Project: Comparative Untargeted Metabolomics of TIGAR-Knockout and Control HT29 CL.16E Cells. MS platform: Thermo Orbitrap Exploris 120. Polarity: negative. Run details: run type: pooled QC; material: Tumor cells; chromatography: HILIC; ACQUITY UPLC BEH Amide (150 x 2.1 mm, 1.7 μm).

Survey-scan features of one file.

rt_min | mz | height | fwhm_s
4.36 | 154.9473 | 2.7e6 | 1
4.37 | 518.1020 | 1.2e6 | 10
4.38 | 123.9021 | 1.6e6 | 1
4.38 | 202.0788 | 1.2e6 | 20
4.38 | 182.9587 | 4.6e5 | 3
4.38 | 154.9474 | 2.8e6 | 1
4.38 | 200.0564 | 1.3e6 | 4
4.39 | 218.0670 | 6.9e5 | 2
4.39 | 112.9611 | 3.0e6 | 11
4.39 | 167.8367 | 1.9e6 | 2
4.39 | 169.8337 | 1.8e6 | 3
4.39 | 132.8679 | 1.7e6 | 5
4.39 | 171.8317 | 7.3e5 | 1
4.39 | 134.8661 | 6.4e5 | 4
4.40 | 73.0295 | 1.1e6 | 2
4.41 | 117.0194 | 2.5e6 | 3
4.41 | 182.9590 | 5.1e5 | 9
4.41 | 182.9592 | 4.9e5 | 11
4.41 | 154.9474 | 3.2e6 | 3
4.41 | 171.8317 | 4.3e5 | 2
4.42 | 164.9550 | 2.4e6 | 31
4.42 | 130.9312 | 1.8e6 | 2
4.43 | 194.9058 | 4.2e6 | 1
4.43 | 114.9363 | 9.8e5 | 2
4.43 | 165.0193 | 7.7e5 | 40
4.44 | 197.0932 | 7.6e5 | 39
4.44 | 138.9707 | 1.1e6 | 4
4.45 | 562.0921 | 3.8e6 | 3
4.45 | 152.9863 | 6.1e5 | 2
4.45 | 361.0063 | 4.9e5 | 4
4.45 | 71.0138 | 8.4e5 | 3
4.46 | 130.9312 | 1.8e6 | 3
4.46 | 116.9286 | 1.3e6 | 11
4.46 | 123.9021 | 2.1e6 | 5
4.46 | 182.9675 | 9.6e5 | 1
4.47 | 167.8367 | 1.3e6 | 1
4.47 | 169.8336 | 1.3e6 | 3
4.47 | 208.9346 | 4.4e5 | 9
4.47 | 130.0874 | 1.6e6 | 14
4.47 | 467.2621 | 5.5e5 | 2
4.48 | 114.9363 | 8.7e5 | 2
4.48 | 488.3089 | 8.6e5 | 3
4.49 | 194.9058 | 4.5e6 | 5
4.49 | 154.9474 | 3.3e6 | 5
4.49 | 202.0788 | 1.3e6 | 15
4.50 | 172.9579 | 2.7e6 | 12
4.52 | 132.8679 | 1.1e6 | 2
4.52 | 713.4739 | 5.1e5 | 2
4.52 | 196.9943 | 1.2e6 | 25
4.52 | 188.0564 | 6.7e5 | 1
4.52 | 336.0509 | 5.3e5 | 5
4.54 | 154.9474 | 3.8e6 | 2
4.54 | 172.9579 | 3.0e6 | 4
4.54 | 194.9058 | 4.6e6 | 2
4.55 | 130.9312 | 1.6e6 | 4
4.55 | 132.8679 | 1.0e6 | 2
4.55 | 71.0138 | 8.4e5 | 6
4.55 | 132.9294 | 7.0e5 | 2
4.56 | 123.9021 | 1.7e6 | 8
4.56 | 112.9611 | 3.1e6 | 1
4.56 | 138.9707 | 3.3e6 | 1
4.57 | 87.0200 | 8.1e5 | 8
4.58 | 165.0193 | 7.7e5 | 2
4.58 | 600.3899 | 4.4e6 | 1
4.58 | 487.3054 | 3.9e6 | 1
4.58 | 114.9363 | 8.6e5 | 9
4.60 | 154.9474 | 3.7e6 | 4
4.60 | 95.9802 | 9.7e5 | 11
4.61 | 182.9674 | 1.1e6 | 1
4.61 | 89.0428 | 7.0e5 | 30
4.61 | 147.0299 | 4.2e5 | 10
4.61 | 91.0400 | 1.7e6 | 26
4.61 | 182.9591 | 5.2e5 | 6
4.62 | 194.9058 | 4.3e6 | 2
4.63 | 132.9294 | 7.2e5 | 51
4.63 | 565.0917 | 6.3e5 | 5
4.64 | 112.9611 | 3.0e6 | 5
4.64 | 123.9021 | 1.7e6 | 3
4.65 | 154.9474 | 4.0e6 | 3
4.65 | 562.0921 | 8.6e5 | 6
4.65 | 71.0138 | 7.8e5 | 3
4.65 | 174.0408 | 6.2e5 | 2
4.67 | 144.9674 | 6.4e5 | 1
4.67 | 93.0094 | 4.6e5 | 2
4.68 | 146.9262 | 6.0e5 | 33
4.68 | 135.9805 | 4.6e5 | 2
4.68 | 194.9058 | 4.0e6 | 1
4.68 | 196.9943 | 1.5e6 | 3
4.69 | 123.9021 | 1.7e6 | 2
4.69 | 132.8679 | 1.2e6 | 5
4.70 | 71.0138 | 7.9e5 | 5
4.70 | 182.9598 | 5.2e5 | 3
4.70 | 114.9363 | 8.5e5 | 28
4.71 | 374.2209 | 5.1e6 | 1
4.71 | 154.9474 | 4.7e6 | 5
4.71 | 196.9943 | 1.8e6 | 2
4.71 | 123.9021 | 1.7e6 | 2
4.71 | 132.8679 | 1.3e6 | 4
4.71 | 167.8367 | 1.2e6 | 4
4.71 | 713.4738 | 1.1e6 | 1
